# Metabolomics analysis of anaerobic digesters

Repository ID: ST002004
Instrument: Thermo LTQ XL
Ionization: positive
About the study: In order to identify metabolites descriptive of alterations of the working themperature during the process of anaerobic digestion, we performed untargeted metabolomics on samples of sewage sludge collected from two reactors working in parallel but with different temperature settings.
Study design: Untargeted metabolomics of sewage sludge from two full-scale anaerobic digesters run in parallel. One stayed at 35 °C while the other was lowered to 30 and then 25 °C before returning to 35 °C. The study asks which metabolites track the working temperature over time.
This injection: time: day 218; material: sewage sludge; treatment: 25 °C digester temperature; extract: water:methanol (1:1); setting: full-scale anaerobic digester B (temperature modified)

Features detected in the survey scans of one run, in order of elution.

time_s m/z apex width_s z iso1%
1341 364.091 1.5e4 27 - -
1341 268.103 1.2e4 16 - -
1341 124.086 1.1e4 20 - -
1341 77.071 1.1e4 22 - -
1341 204.995 7.5e3 17 - -
1343 80.993 7.6e3 13 - -
1346 123.091 3.7e5 6 1 3
1346 81.988 3.0e4 26 - -
1347 164.107 7.3e4 14 - -
1347 112.895 2.6e4 43 - -
1348 120.966 1.9e4 6 - -
1348 123.091 3.5e5 5 - -
1348 449.216 1.0e4 15 - -
1349 268.103 9.4e3 20 - -
1350 118.086 9.0e4 17 - -
1351 123.091 4.1e5 7 - -
1351 88.075 7.1e4 58 - -
1354 164.106 5.4e4 5 - -
1354 356.352 8.3e3 33 - -
1354 56.049 7.8e3 14 - -
1355 64.015 3.0e5 23 - -
1355 326.066 1.8e4 11 - -
1355 268.097 1.7e4 16 - -
1355 146.094 1.1e4 4 - -
1355 166.116 8.5e3 45 - -
1355 66.149 7.7e3 93 - -
1356 60.044 3.8e5 4 - -
1356 165.109 2.9e5 12 1 5
1356 482.405 9.4e3 28 - -
1356 391.284 8.0e3 63 - -
1356 378.321 7.9e3 18 - -
1357 166.106 1.6e5 100 - -
1357 326.069 7.8e3 5 - -
1357 164.122 1.1e4 12 - -
1358 222.163 1.5e4 33 - -
1358 328.321 1.0e4 30 - -
1359 286.107 1.5e4 17 - -
1359 325.072 1.4e4 11 - -
1360 286.120 1.5e4 48 - -
1360 302.305 1.1e4 21 - -
1360 104.107 9.8e3 76 - -
1360 79.990 8.4e3 7 - -
1361 60.044 4.4e5 7 - -
1361 164.080 1.6e4 22 - -
1361 104.992 1.1e4 31 - -
1361 288.117 1.1e4 18 - -
1362 114.892 1.1e4 109 - -
1362 286.123 9.5e3 10 - -
1363 165.109 2.5e5 5 - -
1363 167.110 9.4e3 34 - -
1364 503.376 1.1e4 33 - -
1365 358.368 1.4e4 19 - -
1365 60.057 1.2e4 8 - -
1366 146.094 1.9e4 5 - -
1366 96.921 1.3e4 30 - -
1366 155.154 7.6e3 14 - -
1367 153.090 3.3e4 34 - -
1367 178.125 1.7e4 18 - -
1367 155.087 1.5e4 10 - -
1367 60.044 4.3e5 9 - -
1367 165.109 2.6e5 5 - -
1367 287.117 9.8e4 36 - -
1367 112.896 2.3e4 18 - -
1367 281.189 1.1e4 43 - -
1367 449.216 9.2e3 11 - -
1370 378.321 8.9e3 16 - -
1370 164.124 8.7e3 23 - -
1370 105.042 8.5e3 10 - -
1374 123.091 3.9e5 5 - -
1374 165.109 2.6e5 6 - -
1374 64.015 2.6e5 19 - -
1374 192.141 3.7e4 37 - -
1374 507.328 1.2e4 14 - -
1374 207.159 9.7e3 19 - -
1374 56.049 9.1e3 12 - -
1375 77.071 8.6e3 18 - -
1376 114.091 1.5e4 15 - -
1376 95.060 8.7e3 19 - -
1376 164.140 8.5e3 5 - -
1378 181.028 8.9e4 57 - -
1379 151.096 8.4e3 54 - -
1380 123.091 3.1e5 6 - -
1380 146.094 1.9e4 10 - -
1381 268.098 1.1e4 5 - -
1381 247.209 8.1e3 5 - -
1382 164.107 7.0e4 13 - -
1382 186.828 7.6e3 7 - -
1383 547.402 9.3e3 16 - -
1384 79.989 4.2e5 3 - -
1384 165.109 2.3e5 10 - -
1385 164.106 6.2e4 9 - -
1385 286.106 1.3e4 17 - -
1385 164.140 8.7e3 16 - -
1386 287.116 7.5e4 10 - -
1386 286.106 1.1e4 9 - -
1386 60.044 3.8e5 6 - -
1386 64.015 2.4e5 5 - -
1387 123.091 3.6e5 13 - -
1388 101.071 9.3e4 76 - -
1388 81.988 2.0e4 7 - -
1388 114.091 1.5e4 49 - -
1388 164.120 1.5e4 43 - -
1388 526.431 7.7e3 9 - -
1389 165.109 2.5e5 6 - -
1389 164.099 1.1e4 20 - -
1390 79.989 4.3e5 5 - -
1390 302.305 1.6e4 6 - -
1391 64.015 2.6e5 8 - -
1391 164.105 3.6e4 9 - -
1391 136.940 3.0e4 67 - -
1391 60.057 7.5e3 26 - -
1392 289.113 7.7e3 40 - -
1393 288.117 9.6e3 39 - -
1394 455.349 9.8e3 9 - -
1394 330.337 8.1e3 5 - -
1395 60.044 3.8e5 8 - -
1396 164.106 4.5e4 8 - -
1396 287.116 7.8e4 36 - -
1396 88.075 6.1e4 45 - -
1397 165.109 2.3e5 4 - -
1397 180.978 9.4e3 27 - -
1398 268.098 1.5e4 14 - -
1399 325.073 1.0e4 16 - -
1399 399.999 1.0e4 18 - -
1399 356.352 8.6e3 10 - -
1400 60.044 3.3e5 6 - -
1400 118.086 1.2e5 95 - -
1400 153.090 4.6e4 49 - -
1400 479.279 1.2e4 7 - -
1401 165.109 2.2e5 14 - -
1401 164.079 1.3e4 35 - -
1401 164.140 1.2e4 34 - -
1401 268.103 1.1e4 45 - -
1405 192.141 2.9e4 34 1 17
1406 325.072 1.1e4 6 - -
1406 95.060 9.4e3 11 - -
1406 77.071 9.2e3 12 - -
1409 64.015 2.1e5 10 - -
1409 60.063 2.0e4 15 - -
1410 325.072 1.4e4 10 - -
1410 60.045 8.5e3 5 - -
1412 81.044 1.1e4 13 - -
1413 60.044 3.9e5 16 1 1
1413 411.321 1.3e4 12 - -
1414 286.106 1.1e4 26 - -
1415 391.284 1.0e4 23 - -
1416 60.057 8.9e3 15 - -
1416 288.117 7.8e3 11 - -
1416 399.999 7.9e3 22 - -
1417 123.091 2.6e5 9 - -
1418 155.087 1.3e4 53 - -
1418 120.966 1.2e4 9 - -
1418 146.094 9.2e3 13 - -
1419 60.044 3.7e5 4 - -
1420 112.896 2.1e4 5 - -
1420 219.017 8.8e3 5 - -
1421 96.921 1.2e4 26 - -
1421 268.103 8.7e3 28 - -
1422 59.061 2.0e4 9 - -
1424 268.097 1.8e4 9 - -
1424 164.121 8.2e3 6 - -
1425 325.072 1.3e4 20 - -
1426 164.099 1.1e4 19 - -
1426 212.086 8.1e3 17 - -
1426 151.096 9.1e3 5 - -
1426 95.024 7.8e3 35 - -
1427 60.044 4.1e5 12 - -
1427 64.015 2.7e5 25 - -
1427 123.091 2.6e5 5 - -
1427 286.107 1.0e4 48 - -
1427 81.044 9.4e3 28 - -
1427 286.121 9.3e3 18 - -
1427 105.042 9.2e3 26 - -
1427 77.071 8.4e3 22 - -
1428 101.071 9.9e4 50 - -
1428 287.116 7.4e4 7 1 13
1428 263.178 7.8e3 49 - -
1429 165.109 1.9e5 23 - -
1429 104.992 8.2e3 5 - -
1430 88.075 6.2e4 9 - -
1432 123.091 2.9e5 5 - -
1435 181.028 6.0e4 33 - -
1436 60.044 3.7e5 4 - -
1436 164.106 3.9e4 10 - -
1436 286.121 1.2e4 25 - -
1437 164.080 1.1e4 25 - -
1438 79.989 4.2e5 7 - -
1438 268.097 1.4e4 15 - -
1438 146.094 1.1e4 16 - -
1439 81.987 2.4e4 18 - -
1441 165.109 1.6e5 6 - -
1441 212.087 7.8e3 9 - -
1442 164.106 4.6e4 6 - -
1443 117.113 1.1e5 77 - -
1444 123.091 2.3e5 13 - -
1444 164.104 2.4e4 9 - -
1445 112.896 1.4e4 7 - -
1445 286.107 9.3e3 24 - -
1445 496.420 7.5e3 9 - -
1447 79.989 4.3e5 18 - -
1447 288.118 8.3e3 25 - -
1447 83.060 7.8e3 13 - -
1448 96.921 8.3e3 13 - -
1449 79.989 3.4e5 4 - -
1449 64.015 2.0e5 8 - -
1449 192.141 1.9e4 32 - -
1449 82.970 8.2e3 32 - -
1449 345.170 7.6e3 13 - -
1452 287.117 6.6e4 32 - -
1453 60.044 3.5e5 6 - -
1453 326.067 9.4e3 25 - -
1453 382.030 9.2e3 6 - -
1454 146.094 2.1e4 5 - -
1454 81.988 1.7e4 12 - -
1454 155.087 1.5e4 13 - -
1456 88.075 7.1e4 38 - -
1457 117.113 1.0e5 10 - -
1457 60.044 3.5e5 6 - -
1459 81.044 1.1e4 17 - -
1460 118.086 9.7e4 44 - -
1462 79.989 3.7e5 6 - -
1463 64.015 2.2e5 12 - -
1465 60.044 3.6e5 14 - -
1465 81.988 1.6e4 11 - -
1466 164.106 3.8e4 16 - -
1466 146.094 1.5e4 9 - -
1466 166.113 9.1e3 13 - -
1467 96.921 1.1e4 30 - -
1467 326.065 7.8e3 6 - -
1468 287.116 6.9e4 11 - -
1468 117.113 1.0e5 22 - -
1468 114.091 1.7e4 8 - -
1469 96.922 9.4e3 6 - -
1470 164.103 1.5e4 7 - -
1474 79.989 4.4e5 14 - -
1474 60.044 3.9e5 5 - -
1474 81.044 9.3e3 11 - -
1476 164.114 2.0e4 4 - -
1477 60.044 3.7e5 12 1 1
1477 325.073 1.2e4 44 - -
1477 326.067 1.0e4 12 - -
1477 268.102 8.3e3 23 - -
1478 64.015 2.4e5 13 - -
1478 82.970 9.4e3 25 - -
1479 287.116 5.3e4 4 - -
1479 164.080 8.3e3 25 - -
1479 512.415 7.7e3 28 - -
1485 96.921 1.5e4 16 - -
1487 79.989 4.1e5 8 - -
1487 164.106 2.2e4 4 - -
1489 64.015 2.3e5 16 - -
1489 117.113 8.0e4 12 - -
